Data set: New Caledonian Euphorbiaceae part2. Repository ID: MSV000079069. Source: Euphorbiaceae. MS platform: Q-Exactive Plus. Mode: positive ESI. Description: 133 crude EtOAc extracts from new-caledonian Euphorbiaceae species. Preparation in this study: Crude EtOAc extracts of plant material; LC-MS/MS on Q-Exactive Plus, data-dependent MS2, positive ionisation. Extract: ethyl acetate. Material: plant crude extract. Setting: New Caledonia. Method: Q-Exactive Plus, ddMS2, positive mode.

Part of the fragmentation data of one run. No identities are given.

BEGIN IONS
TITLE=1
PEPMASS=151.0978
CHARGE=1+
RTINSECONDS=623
151.0977 100
134.0713 11
124.0871 17
111.0795 82
110.0716 49
109.0765 16
83.0609 8
69.0453 10
68.0501 11
67.0297 10
END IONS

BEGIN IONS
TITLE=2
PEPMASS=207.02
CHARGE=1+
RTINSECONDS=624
179.0927 3
165.1134 3
156.9906 3
137.0822 16
133.9746 19
116.9727 3
115.9643 100
112.0873 4
97.0763 3
95.0607 5
END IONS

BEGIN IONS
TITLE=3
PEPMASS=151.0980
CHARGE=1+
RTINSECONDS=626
151.0978 100
134.0713 10
124.0871 17
111.0795 80
110.0716 48
109.0765 16
83.0609 8
69.0454 11
68.0501 10
67.0297 12
END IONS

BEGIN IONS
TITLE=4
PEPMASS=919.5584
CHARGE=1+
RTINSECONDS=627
563.2654 73
535.2772 45
519.2812 68
518.2298 43
504.2529 26
503.2446 55
492.2490 25
491.2442 100
477.2713 47
475.2104 24
END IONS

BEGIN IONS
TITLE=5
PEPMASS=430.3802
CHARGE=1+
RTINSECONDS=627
430.3801 5
311.2933 2
206.1255 3
205.1223 10
167.0703 4
166.0944 21
165.0910 100
164.0832 38
151.0753 3
136.0886 3
END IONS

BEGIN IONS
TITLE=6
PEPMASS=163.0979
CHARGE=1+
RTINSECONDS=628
163.0976 100
136.0869 52
122.0714 96
121.0760 7
121.0641 8
113.9638 33
95.0607 13
81.0452 66
72.9377 9
54.0345 91
END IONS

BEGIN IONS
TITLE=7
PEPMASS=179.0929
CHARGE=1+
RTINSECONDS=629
179.0931 21
162.1023 11
138.1024 16
137.0821 100
136.0870 22
110.0717 15
97.0400 35
95.0608 31
63.9773 11
56.0138 60
END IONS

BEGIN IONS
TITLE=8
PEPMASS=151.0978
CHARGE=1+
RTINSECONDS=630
151.0977 100
134.0713 11
124.0871 15
111.0794 84
110.0716 48
109.0764 15
83.0609 8
69.0453 10
68.0501 10
67.0297 9
END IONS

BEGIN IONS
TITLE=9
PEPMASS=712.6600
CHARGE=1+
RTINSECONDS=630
167.1074 14
165.0912 63
149.0960 100
109.1008 7
97.1015 8
89.0603 10
83.0859 11
81.0705 10
69.0703 8
57.0706 11
END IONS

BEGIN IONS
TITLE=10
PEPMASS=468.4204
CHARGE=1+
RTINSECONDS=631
468.4211 30
152.1434 20
121.1014 26
109.1014 34
107.0859 29
95.0860 59
93.0704 24
84.0813 64
81.0704 100
69.0705 69
END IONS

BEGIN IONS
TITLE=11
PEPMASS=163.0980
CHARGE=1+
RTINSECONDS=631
163.0976 100
136.0869 52
131.9742 7
122.0714 88
121.0635 7
113.9638 32
95.0607 13
81.0452 60
72.9377 7
54.0345 77
END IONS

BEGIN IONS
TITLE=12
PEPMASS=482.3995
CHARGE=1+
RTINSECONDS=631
482.3999 16
135.1165 17
121.1010 17
109.1015 28
107.0857 31
95.0858 42
94.0652 18
93.0702 31
81.0704 100
69.0704 63
END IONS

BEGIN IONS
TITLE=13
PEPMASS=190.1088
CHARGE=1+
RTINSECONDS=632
190.1080 82
173.0822 24
163.0977 25
150.0903 44
149.0820 100
148.0868 73
122.0717 24
108.0555 23
107.0607 54
80.0500 35
END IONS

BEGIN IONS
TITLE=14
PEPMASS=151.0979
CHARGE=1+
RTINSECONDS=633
151.0977 100
134.0712 12
124.0870 15
111.0794 82
110.0716 47
109.0765 15
83.0608 7
69.0453 11
68.0501 8
67.0297 10
END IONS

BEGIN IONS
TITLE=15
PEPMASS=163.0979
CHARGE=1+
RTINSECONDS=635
163.0976 100
136.0869 48
123.0802 6
122.0714 85
121.0635 7
113.9638 31
95.0607 11
81.0452 59
72.9376 9
54.0345 78
END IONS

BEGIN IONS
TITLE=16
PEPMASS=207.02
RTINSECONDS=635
189.1137 3
184.0017 3
165.1139 4
165.0775 3
148.0871 3
137.0823 12
133.9747 19
124.0870 3
115.9643 100
95.0608 3
END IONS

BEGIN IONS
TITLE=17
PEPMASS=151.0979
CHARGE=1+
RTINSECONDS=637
151.0976 100
134.0713 10
124.0870 17
111.0794 80
110.0716 48
109.0764 16
83.0609 9
69.0453 11
68.0501 11
67.0297 10
END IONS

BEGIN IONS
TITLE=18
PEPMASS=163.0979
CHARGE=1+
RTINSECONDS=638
163.0977 100
136.0869 46
123.0802 8
122.0714 83
121.0762 7
113.9639 28
95.0607 12
81.0452 54
72.9377 7
54.0345 71
END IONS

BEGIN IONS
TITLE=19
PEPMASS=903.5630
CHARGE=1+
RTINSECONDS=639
826.5333 43
825.5311 98
531.2394 37
520.2439 30
519.2392 58
492.2520 64
473.2339 31
461.2305 35
460.2253 100
459.2161 31
END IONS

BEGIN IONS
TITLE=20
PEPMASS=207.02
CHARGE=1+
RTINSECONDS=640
184.0015 3
179.0930 4
165.1134 3
148.0867 3
137.0822 21
133.9747 21
124.0870 3
115.9642 100
112.0873 3
95.0606 4
END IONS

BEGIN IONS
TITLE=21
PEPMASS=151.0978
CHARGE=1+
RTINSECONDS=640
151.0977 100
134.0712 9
124.0871 16
111.0794 86
110.0716 47
109.0765 14
83.0609 8
69.0453 8
68.0501 10
67.0297 8
END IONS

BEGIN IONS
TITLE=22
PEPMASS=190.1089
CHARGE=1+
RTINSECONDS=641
190.1079 71
173.0820 21
150.0902 42
149.0819 100
148.0869 79
122.0715 21
108.0562 21
107.0607 61
80.0500 28
67.0296 21
END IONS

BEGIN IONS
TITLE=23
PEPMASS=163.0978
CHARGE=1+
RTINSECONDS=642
163.0977 100
136.0869 53
131.9743 7
122.0714 90
113.9639 36
95.0607 13
81.0452 60
72.9377 8
64.0161 7
54.0345 75
END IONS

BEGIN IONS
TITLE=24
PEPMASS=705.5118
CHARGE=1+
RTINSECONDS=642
705.5082 100
495.2646 1
232.0926 1
109.1011 1
107.0858 1
95.0862 1
81.0708 1
71.0859 1
65.8818 1
55.0549 1
END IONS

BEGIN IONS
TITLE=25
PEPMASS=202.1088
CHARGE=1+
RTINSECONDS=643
202.1085 19
179.0924 5
175.0975 6
162.0893 7
161.0821 100
134.0712 6
120.0557 18
102.0917 4
93.0451 7
79.0296 6
END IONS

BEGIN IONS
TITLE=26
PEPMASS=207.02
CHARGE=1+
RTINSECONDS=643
189.1132 3
184.0016 3
165.1134 4
161.0820 3
148.0870 4
137.0821 13
133.9746 19
116.9726 4
115.9643 100
95.0607 4
END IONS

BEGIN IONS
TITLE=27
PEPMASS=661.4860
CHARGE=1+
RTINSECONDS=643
661.4844 100
644.7039 1
256.7329 1
238.2134 1
188.1760 1
136.1652 1
95.0854 1
79.9765 1
65.8831 1
56.8961 1
END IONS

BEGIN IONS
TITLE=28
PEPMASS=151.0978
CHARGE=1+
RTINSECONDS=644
151.0977 100
134.0713 10
124.0871 17
111.0794 80
110.0716 46
109.0765 16
83.0609 8
69.0454 9
68.0501 9
67.0297 11
END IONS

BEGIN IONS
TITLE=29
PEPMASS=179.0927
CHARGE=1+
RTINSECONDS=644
179.0928 26
162.1022 15
155.9746 15
138.1023 15
137.0820 100
136.0868 26
110.0716 18
97.0399 39
95.0607 35
56.0138 70
END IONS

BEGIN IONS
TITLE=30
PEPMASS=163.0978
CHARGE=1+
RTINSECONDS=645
163.0976 100
136.0869 49
131.9741 7
123.0802 7
122.0714 89
121.0762 7
113.9638 30
95.0608 12
81.0452 55
54.0345 70
END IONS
